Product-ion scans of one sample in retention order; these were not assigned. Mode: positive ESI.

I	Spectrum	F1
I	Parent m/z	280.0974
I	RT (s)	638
57.0708 / 11
72.9379 / 4
90.9483 / 7
113.0601 / 4
118.9429 / 53
136.9533 / 41
149.0234 / 69
150.0267 / 7
160.9896 / 47
177.0050 / 4
179.0002 / 100
180.0027 / 7
197.0108 / 4

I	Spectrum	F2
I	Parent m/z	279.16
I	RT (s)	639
90.9483 / 3
118.9429 / 16
136.9533 / 14
149.0234 / 56
150.0267 / 5
160.9895 / 45
177.0052 / 5
179.0002 / 100
180.0025 / 6
197.0107 / 3

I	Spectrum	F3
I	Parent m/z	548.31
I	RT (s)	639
133.0861 / 100
134.0895 / 8
149.0703 / 8
153.0911 / 6
167.0701 / 15
171.0834 / 16
175.0756 / 12
176.0938 / 14
177.1134 / 26
193.0970 / 11
225.1121 / 18
253.1070 / 31
265.1429 / 7
267.1260 / 7
267.1585 / 12
293.1379 / 14
355.1747 / 11
367.2115 / 12
399.2013 / 15
443.2283 / 9
531.2802 / 10
533.2953 / 14

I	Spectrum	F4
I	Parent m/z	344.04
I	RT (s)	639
89.0603 / 13
98.9847 / 100
133.0861 / 9
174.9922 / 39
176.9891 / 8
251.0000 / 5
252.9970 / 3

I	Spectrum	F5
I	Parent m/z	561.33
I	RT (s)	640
133.0861 / 31
149.0702 / 5
171.0835 / 5
173.0599 / 10
175.0755 / 100
176.0786 / 10
176.0938 / 12
177.1125 / 7
217.0870 / 5
219.1016 / 34
220.1045 / 4
225.1120 / 7
249.1850 / 14
253.1066 / 9
259.1695 / 6
277.1799 / 17
295.1900 / 8
305.1743 / 4
323.1858 / 8
367.2113 / 53
368.2152 / 12
545.2958 / 7

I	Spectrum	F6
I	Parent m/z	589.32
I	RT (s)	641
131.0705 / 6
133.0860 / 100
165.0911 / 7
167.0706 / 8
173.0598 / 26
175.0754 / 97
176.0787 / 11
176.0938 / 13
177.1133 / 23
189.1279 / 6
197.1165 / 8
217.0866 / 7
217.1223 / 9
219.1015 / 52
219.1348 / 8
220.1044 / 6
235.1320 / 7
239.1275 / 11
241.1043 / 8
241.1427 / 11
279.1591 / 9
281.1748 / 6

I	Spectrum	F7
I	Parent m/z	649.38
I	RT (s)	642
173.0598 / 35
174.0634 / 4
175.0755 / 100
176.0790 / 9
177.1123 / 10
189.0912 / 4
201.0908 / 8
217.0860 / 14
219.1016 / 45
220.1047 / 5
225.1119 / 4
239.1276 / 18
249.1844 / 8
259.1692 / 8
277.1797 / 18
287.1641 / 6
295.1906 / 5
305.1750 / 10
323.1850 / 9
367.2114 / 64
368.2148 / 14
633.3488 / 6

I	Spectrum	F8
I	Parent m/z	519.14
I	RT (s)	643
113.0600 / 29
133.0860 / 64
149.0449 / 7
163.1481 / 5
167.0555 / 12
175.0753 / 100
176.0790 / 14
177.1014 / 25
177.1128 / 10
191.1433 / 5
203.1067 / 5
209.1538 / 8
219.1017 / 29
219.1362 / 9
237.1491 / 6
253.1063 / 7
281.1749 / 7
299.0614 / 44
300.0620 / 13
344.9763 / 12
359.0272 / 5
503.2843 / 10

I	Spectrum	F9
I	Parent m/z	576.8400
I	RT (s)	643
133.0861 / 34
176.0937 / 17
177.1138 / 8
207.1377 / 3
217.1223 / 6
235.1329 / 4
249.1848 / 14
259.1688 / 5
277.1797 / 22
279.1590 / 4
295.1901 / 17
305.1747 / 8
307.1548 / 4
323.1852 / 32
324.1891 / 3
367.2113 / 100
368.2151 / 11

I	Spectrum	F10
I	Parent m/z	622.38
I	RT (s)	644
133.0861 / 16
177.1133 / 4
249.1849 / 13
259.1691 / 8
277.1798 / 23
278.1831 / 5
295.1903 / 16
296.1939 / 3
305.1747 / 11
323.1853 / 30
324.1886 / 7
367.2115 / 100
368.2148 / 24
369.2183 / 4

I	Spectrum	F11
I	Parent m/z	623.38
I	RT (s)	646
133.0860 / 10
177.1131 / 3
231.1740 / 3
249.1847 / 13
250.1882 / 3
259.1692 / 8
277.1796 / 23
278.1829 / 5
295.1901 / 17
296.1936 / 4
305.1745 / 10
323.1851 / 28
324.1886 / 7
367.2112 / 100
368.2145 / 27
369.2183 / 4

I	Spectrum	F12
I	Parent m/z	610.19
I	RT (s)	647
133.0860 / 62
167.0558 / 20
175.0756 / 10
176.0939 / 13
177.1131 / 15
197.1171 / 10
239.0947 / 56
240.0954 / 11
241.1078 / 13
241.1430 / 13
243.1218 / 13
268.9775 / 10
285.0093 / 81
286.0096 / 19
299.0613 / 52
300.0618 / 15
344.9760 / 12
355.0695 / 100
356.0702 / 33
357.0678 / 16
418.9948 / 21
591.3368 / 11

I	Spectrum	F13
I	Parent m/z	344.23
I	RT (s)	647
89.0603 / 12
98.9847 / 100
133.0861 / 9
174.9922 / 37
176.9891 / 8
251.0001 / 5
252.9969 / 3

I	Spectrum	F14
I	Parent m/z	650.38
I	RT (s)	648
105.0339 / 40
113.0601 / 69
133.0861 / 55
173.0600 / 15
175.0754 / 100
176.0786 / 13
177.1125 / 9
197.0809 / 5
197.1171 / 7
217.0868 / 5
219.1017 / 36
220.1050 / 5
239.1279 / 8
241.1066 / 17
241.1416 / 6
249.1846 / 10
259.1692 / 7
277.1796 / 15
295.1902 / 5
323.1844 / 5
367.2112 / 39
368.2149 / 10

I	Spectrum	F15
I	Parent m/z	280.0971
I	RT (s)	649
57.0707 / 13
72.9378 / 3
90.9482 / 7
113.0601 / 4
118.9429 / 50
136.9532 / 41
149.0233 / 79
150.0267 / 8
160.9895 / 46
177.0050 / 4
179.0001 / 100
180.0025 / 7
197.0107 / 4

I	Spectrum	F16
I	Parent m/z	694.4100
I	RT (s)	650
173.0598 / 26
175.0755 / 100
176.0789 / 13
177.1123 / 14
179.1065 / 7
197.0808 / 8
197.1169 / 10
217.0863 / 9
219.1016 / 49
220.1046 / 7
239.1276 / 26
241.1067 / 33
241.1435 / 14
249.1850 / 14
259.1692 / 14
277.1798 / 27
287.1639 / 8
295.1908 / 8
305.1750 / 13
323.1860 / 12
367.2114 / 100
368.2149 / 25

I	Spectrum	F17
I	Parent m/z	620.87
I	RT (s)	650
133.0861 / 11
176.0938 / 4
177.1132 / 3
249.1848 / 15
259.1693 / 7
277.1797 / 24
295.1902 / 17
305.1746 / 9
323.1851 / 27
367.2114 / 100
368.2146 / 9

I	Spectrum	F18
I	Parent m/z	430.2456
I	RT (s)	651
89.0603 / 16
98.9847 / 4
105.0339 / 32
133.0860 / 8
175.0754 / 100
176.0788 / 12
219.1015 / 24
220.1048 / 3

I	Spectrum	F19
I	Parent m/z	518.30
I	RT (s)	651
113.0600 / 13
133.0860 / 27
149.0449 / 5
167.0559 / 10
175.0754 / 100
176.0788 / 12
177.1137 / 6
219.1016 / 29
220.1050 / 5
299.0616 / 32
300.0620 / 8
344.9761 / 9
359.0282 / 4
501.2697 / 3
503.2848 / 5

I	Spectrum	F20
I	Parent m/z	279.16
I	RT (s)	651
118.9429 / 18
136.9533 / 14
149.0234 / 55
150.0267 / 5
160.9895 / 46
177.0051 / 5
179.0001 / 100
180.0025 / 6
197.0108 / 3

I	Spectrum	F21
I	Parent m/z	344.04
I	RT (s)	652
89.0603 / 18
98.9847 / 100
133.0861 / 14
174.9922 / 38
176.9891 / 8
251.0000 / 5

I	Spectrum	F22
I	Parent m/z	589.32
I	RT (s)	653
133.0861 / 100
163.1482 / 8
173.0599 / 35
175.0755 / 92
176.0785 / 12
177.1012 / 22
177.1126 / 19
179.1065 / 7
191.1430 / 13
209.1537 / 11
217.0865 / 7
219.1018 / 44
219.1371 / 20
220.1046 / 8
237.1483 / 8
239.1271 / 7
241.1429 / 10
281.1744 / 14
309.1681 / 7
437.2346 / 7
481.2624 / 12
525.2868 / 8

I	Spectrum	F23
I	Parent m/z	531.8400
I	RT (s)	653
113.0601 / 69
131.0703 / 5
133.0861 / 100
134.0896 / 6
157.0751 / 6
163.1481 / 7
167.0702 / 8
173.0596 / 8
175.0755 / 30
176.0938 / 5
177.1012 / 22
177.1126 / 19
179.1067 / 5
191.1432 / 7
209.1533 / 9
219.1023 / 10
219.1379 / 12
237.1480 / 7
239.0935 / 7
281.1755 / 7
323.1870 / 6
367.2112 / 10

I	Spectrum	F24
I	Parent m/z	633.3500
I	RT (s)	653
133.0861 / 98
173.0599 / 30
175.0756 / 100
176.0787 / 13
176.0939 / 22
177.1131 / 27
179.1065 / 9
189.1277 / 8
197.1175 / 9
217.0861 / 8
217.1222 / 13
219.1017 / 59
219.1355 / 11
220.1045 / 9
235.1330 / 10
239.1275 / 18
241.1046 / 10
241.1431 / 15
279.1589 / 11
281.1759 / 9
307.1553 / 8
367.2130 / 8

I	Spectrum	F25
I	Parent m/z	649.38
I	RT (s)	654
173.0600 / 8
175.0755 / 56
176.0787 / 5
177.1124 / 5
217.0863 / 3
219.1017 / 26
231.1741 / 7
239.1276 / 5
249.1848 / 21
250.1886 / 4
259.1690 / 12
277.1797 / 29
278.1830 / 5
287.1637 / 3
295.1903 / 10
305.1746 / 9
323.1852 / 14
367.2114 / 100
368.2148 / 23
633.3446 / 4

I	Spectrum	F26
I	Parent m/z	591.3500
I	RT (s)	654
133.0860 / 100
167.0703 / 8
173.0597 / 9
175.0754 / 47
177.1013 / 24
177.1126 / 19
191.1427 / 11
209.1536 / 12
219.1019 / 24
219.1372 / 19
237.1482 / 9
239.0946 / 23
241.1432 / 12
267.1584 / 9
281.1741 / 14
285.0093 / 65
293.1389 / 12
299.0615 / 25
355.0697 / 40
355.1741 / 10
399.2010 / 16
418.9942 / 11

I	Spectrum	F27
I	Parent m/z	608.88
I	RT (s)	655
133.0861 / 98
167.0555 / 13
175.0754 / 100
176.0789 / 25
177.1014 / 26
177.1127 / 19
197.1171 / 12
203.1068 / 19
219.1018 / 40
219.1373 / 17
220.1052 / 12
239.0947 / 42
241.1429 / 16
268.9775 / 9
281.1746 / 15
285.0094 / 62
299.0615 / 41
309.1684 / 10
355.0695 / 79
356.0704 / 15
418.9944 / 16
591.3370 / 16

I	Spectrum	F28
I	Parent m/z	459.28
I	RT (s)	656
102.0678 / 4
103.0757 / 4
105.0339 / 55
106.0372 / 5
113.0600 / 56
114.0633 / 5
125.0000 / 10
131.0704 / 3
133.0860 / 57
134.0895 / 5
167.0555 / 8
167.0703 / 5
169.0258 / 5
173.0596 / 9
175.0754 / 100
176.0789 / 18
177.1125 / 12
219.1016 / 30
220.1051 / 7
225.0429 / 6
239.0951 / 7
299.0614 / 5

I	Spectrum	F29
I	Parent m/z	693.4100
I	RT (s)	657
173.0598 / 9
175.0754 / 45
176.0786 / 4
177.1122 / 5
217.0863 / 4
219.1016 / 23
231.1742 / 6
239.1275 / 9
241.1390 / 3
249.1848 / 17
259.1691 / 12
277.1797 / 28
278.1831 / 6
287.1639 / 3
295.1904 / 10
305.1747 / 9
323.1854 / 13
367.2113 / 100
368.2147 / 25

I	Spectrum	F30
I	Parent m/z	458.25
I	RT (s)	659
105.0339 / 44
106.0370 / 4
113.0601 / 34
124.9999 / 3
133.0860 / 25
175.0754 / 100
176.0787 / 13
177.1124 / 6
219.1016 / 28
220.1051 / 5

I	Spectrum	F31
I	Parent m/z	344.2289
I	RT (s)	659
89.0603 / 12
98.9847 / 100
133.0861 / 5
174.9922 / 14

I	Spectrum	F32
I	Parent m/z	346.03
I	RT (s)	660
89.0603 / 7
98.9846 / 100
133.0860 / 5
174.9922 / 30
176.9890 / 12
250.9999 / 3
252.9970 / 3

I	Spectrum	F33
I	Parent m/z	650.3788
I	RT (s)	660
105.0339 / 47
113.0601 / 78
133.0861 / 82
134.0895 / 6
175.0755 / 100
176.0789 / 14
177.1013 / 10
177.1126 / 13
179.1067 / 7
191.1430 / 6
197.1172 / 10
203.1066 / 14
209.1531 / 6
219.1016 / 37
219.1365 / 11
220.1049 / 7
237.1488 / 6
239.1277 / 7
241.1431 / 10
281.1744 / 9
367.2115 / 7
368.2150 / 10

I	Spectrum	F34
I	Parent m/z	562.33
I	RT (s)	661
133.0861 / 21
173.0601 / 4
175.0755 / 100
176.0789 / 12
177.1127 / 6
219.1016 / 36
220.1048 / 5
545.2974 / 3
547.3120 / 6

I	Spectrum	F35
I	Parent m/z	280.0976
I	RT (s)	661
57.0707 / 16
72.9378 / 3
90.9483 / 7
113.0600 / 4
118.9429 / 43
136.9533 / 37
149.0234 / 100
150.0267 / 10
160.9895 / 39
177.0050 / 4
179.0002 / 88
180.0025 / 6
197.0108 / 3
226.8935 / 4

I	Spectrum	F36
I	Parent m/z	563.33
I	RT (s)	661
133.0861 / 24
175.0755 / 100
176.0788 / 13
177.1129 / 7
219.1017 / 35
220.1050 / 4
545.2965 / 3
547.3123 / 6

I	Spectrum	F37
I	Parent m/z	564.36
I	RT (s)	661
133.0861 / 32
175.0755 / 100
176.0789 / 16
177.1127 / 8
219.1017 / 34
220.1051 / 7
547.3127 / 6

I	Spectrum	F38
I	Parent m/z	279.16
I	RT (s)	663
118.9429 / 17
136.9533 / 15
149.0234 / 55
150.0267 / 5
160.9896 / 45
177.0051 / 5
179.0002 / 100
180.0025 / 6

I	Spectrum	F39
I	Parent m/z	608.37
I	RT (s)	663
133.0860 / 39
167.0555 / 4
175.0755 / 100
176.0789 / 16
177.1131 / 10
179.1067 / 3
197.1171 / 6
219.1016 / 40
219.1341 / 4
220.1051 / 8
239.0947 / 12
239.1273 / 5
241.1436 / 7
281.1751 / 4
285.0096 / 18
299.0614 / 12
344.9764 / 4
355.0697 / 23
418.9941 / 5
589.3221 / 4
591.3373 / 10
592.3422 / 3

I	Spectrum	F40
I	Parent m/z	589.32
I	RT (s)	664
131.0705 / 4
133.0861 / 65
134.0894 / 4
165.0909 / 3
167.0706 / 5
173.0598 / 14
175.0755 / 100
176.0792 / 12
177.1131 / 15
179.1066 / 4
197.1174 / 4
217.0865 / 5
217.1224 / 5
219.1017 / 51
219.1348 / 7
220.1050 / 7
225.1103 / 3
239.1276 / 8
241.1434 / 6
279.1590 / 3
281.1752 / 6
379.1750 / 6

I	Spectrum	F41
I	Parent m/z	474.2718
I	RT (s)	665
89.0603 / 16
105.0339 / 31
133.0860 / 7
175.0755 / 100
176.0788 / 12
219.1016 / 24
220.1049 / 4

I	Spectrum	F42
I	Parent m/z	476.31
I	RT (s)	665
105.0339 / 28
113.0601 / 3
133.0861 / 12
175.0755 / 100
176.0788 / 15
177.1122 / 3
219.1016 / 25
220.1048 / 5

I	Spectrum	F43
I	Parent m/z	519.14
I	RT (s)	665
113.0601 / 4
133.0861 / 11
167.0559 / 4
175.0755 / 100
176.0787 / 14
219.1016 / 29
220.1050 / 5
299.0616 / 14
300.0623 / 4
344.9764 / 4

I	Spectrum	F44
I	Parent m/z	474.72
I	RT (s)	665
105.0339 / 23
133.0861 / 9
175.0755 / 100
176.0787 / 14
219.1016 / 25
220.1048 / 4

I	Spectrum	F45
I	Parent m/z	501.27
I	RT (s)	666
105.0339 / 51
106.0373 / 4
113.0601 / 28
133.0860 / 22
175.0754 / 100
176.0788 / 13
177.1128 / 4
219.1015 / 36
220.1050 / 6

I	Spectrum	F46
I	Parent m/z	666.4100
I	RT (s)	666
149.0452 / 4
167.0557 / 9
177.1126 / 6
225.0428 / 9
239.0950 / 7
241.1416 / 5
249.1848 / 11
259.1691 / 7
277.1798 / 21
278.1832 / 4
285.0095 / 10
295.1913 / 9
299.0617 / 7
305.1751 / 10
323.1858 / 21
324.1884 / 5
342.9973 / 5
355.0702 / 4
359.0283 / 51
360.0286 / 14
367.2115 / 100
368.2147 / 23

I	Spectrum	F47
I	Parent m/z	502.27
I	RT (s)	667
105.0339 / 50
106.0372 / 4
113.0601 / 23
133.0860 / 23
175.0754 / 100
176.0788 / 14
177.1129 / 4
219.1015 / 33
220.1049 / 5

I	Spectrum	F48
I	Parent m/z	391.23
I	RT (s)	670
87.0447 / 3
89.0603 / 28
91.0584 / 4
105.0340 / 4
113.0601 / 4
121.1015 / 5
133.0861 / 16
149.0234 / 100
150.0268 / 9
167.0340 / 9
181.0859 / 4
231.1743 / 3
249.1848 / 8
259.1693 / 4
277.1798 / 8
285.0097 / 5
286.0099 / 4
287.0067 / 4
355.0698 / 6
356.0705 / 5
357.0677 / 4

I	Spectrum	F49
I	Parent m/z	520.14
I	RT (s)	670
133.0860 / 6
175.0754 / 100
176.0786 / 16
219.1015 / 29
220.1050 / 6
299.0613 / 6

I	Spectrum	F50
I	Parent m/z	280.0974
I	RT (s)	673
57.0708 / 16
72.9378 / 4
90.9483 / 8
113.0600 / 3
118.9429 / 52
136.9533 / 39
149.0234 / 92
150.0268 / 8
160.9896 / 46
177.0051 / 4
179.0002 / 100
180.0027 / 7
197.0108 / 3

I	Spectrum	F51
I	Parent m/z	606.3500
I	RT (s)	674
133.0861 / 16
175.0755 / 100
176.0789 / 13
177.1127 / 5
219.1017 / 37
220.1049 / 6
589.3232 / 3
591.3383 / 4

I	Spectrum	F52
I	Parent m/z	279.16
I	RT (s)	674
90.9483 / 3
118.9429 / 18
136.9533 / 14
149.0234 / 57
150.0267 / 5
160.9896 / 45
177.0051 / 5
179.0002 / 100
180.0027 / 6
197.0108 / 3

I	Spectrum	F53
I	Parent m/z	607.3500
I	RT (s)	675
133.0861 / 18
175.0755 / 100
176.0788 / 14
177.1124 / 5
219.1016 / 40
220.1052 / 6
589.3230 / 3
591.3385 / 4

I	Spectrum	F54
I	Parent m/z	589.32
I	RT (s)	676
133.0860 / 35
173.0598 / 4
175.0755 / 100
176.0789 / 13
177.1127 / 8
219.1016 / 48
220.1049 / 7
239.1276 / 4
241.1430 / 3
379.1750 / 4

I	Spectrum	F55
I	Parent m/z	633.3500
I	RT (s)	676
133.0862 / 50
134.0895 / 3
167.0708 / 3
173.0599 / 9
175.0755 / 100
176.0791 / 12
177.1127 / 14
179.1065 / 4
197.1170 / 5
209.1532 / 3
217.1222 / 5
219.1017 / 60
219.1377 / 5
220.1049 / 9
235.1330 / 3
239.1276 / 8
241.1435 / 8
243.1016 / 3
279.1597 / 4
281.1742 / 4
307.1555 / 3
379.1749 / 8

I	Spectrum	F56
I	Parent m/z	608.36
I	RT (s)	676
133.0861 / 19
175.0755 / 100
176.0788 / 17
177.1130 / 5
219.1017 / 43
220.1052 / 8
239.0945 / 8
241.1428 / 4
285.0095 / 13
299.0618 / 9
355.0699 / 20
418.9950 / 4
591.3387 / 5

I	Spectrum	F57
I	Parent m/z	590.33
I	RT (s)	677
133.0861 / 35
173.0600 / 3
175.0755 / 100
176.0788 / 13
177.1129 / 7
219.1016 / 50
220.1047 / 8
225.1107 / 3
239.1274 / 4
241.1430 / 4
293.1385 / 5

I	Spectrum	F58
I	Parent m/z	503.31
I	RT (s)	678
105.0339 / 59
106.0375 / 5
106.0522 / 5
113.0601 / 86
114.0633 / 8
117.0914 / 5
125.0000 / 9
131.0706 / 4
133.0860 / 93
134.0894 / 7
167.0555 / 5
167.0703 / 10
169.0261 / 5
175.0754 / 100
176.0788 / 17
177.1128 / 18
179.1064 / 5
219.1016 / 31
220.1048 / 6
293.1386 / 5
299.0607 / 4
418.9950 / 11

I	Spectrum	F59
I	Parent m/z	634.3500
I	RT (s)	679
133.0861 / 57
153.0911 / 4
167.0708 / 5
173.0601 / 7
175.0755 / 100
176.0790 / 14
177.1128 / 15
179.1069 / 5
197.1173 / 6
203.1071 / 5
217.1219 / 4
219.1017 / 64
219.1380 / 7
220.1049 / 10
225.1118 / 10
239.1276 / 9
241.1432 / 10
279.1588 / 4
281.1740 / 5
293.1387 / 11
367.2122 / 4
379.1750 / 7

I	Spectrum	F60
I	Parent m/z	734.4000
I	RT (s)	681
169.1012 / 14
173.0597 / 20
177.1126 / 12
195.0805 / 19
197.0960 / 16
211.1480 / 13
213.0910 / 9
225.0915 / 14
241.0858 / 85
241.1233 / 9
242.0893 / 15
243.1018 / 15
255.1380 / 22
257.1170 / 25
269.1169 / 12
285.1120 / 100
286.1155 / 19
287.1268 / 9
301.1434 / 9
327.1587 / 12
345.1697 / 9
732.3486 / 9

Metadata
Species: Theonella swinhoei
MS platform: Q Exactive
Study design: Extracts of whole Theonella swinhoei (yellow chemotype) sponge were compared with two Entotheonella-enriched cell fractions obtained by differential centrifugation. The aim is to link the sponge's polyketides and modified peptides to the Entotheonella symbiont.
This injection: material: whole sponge; strain: yellow chemotype
Data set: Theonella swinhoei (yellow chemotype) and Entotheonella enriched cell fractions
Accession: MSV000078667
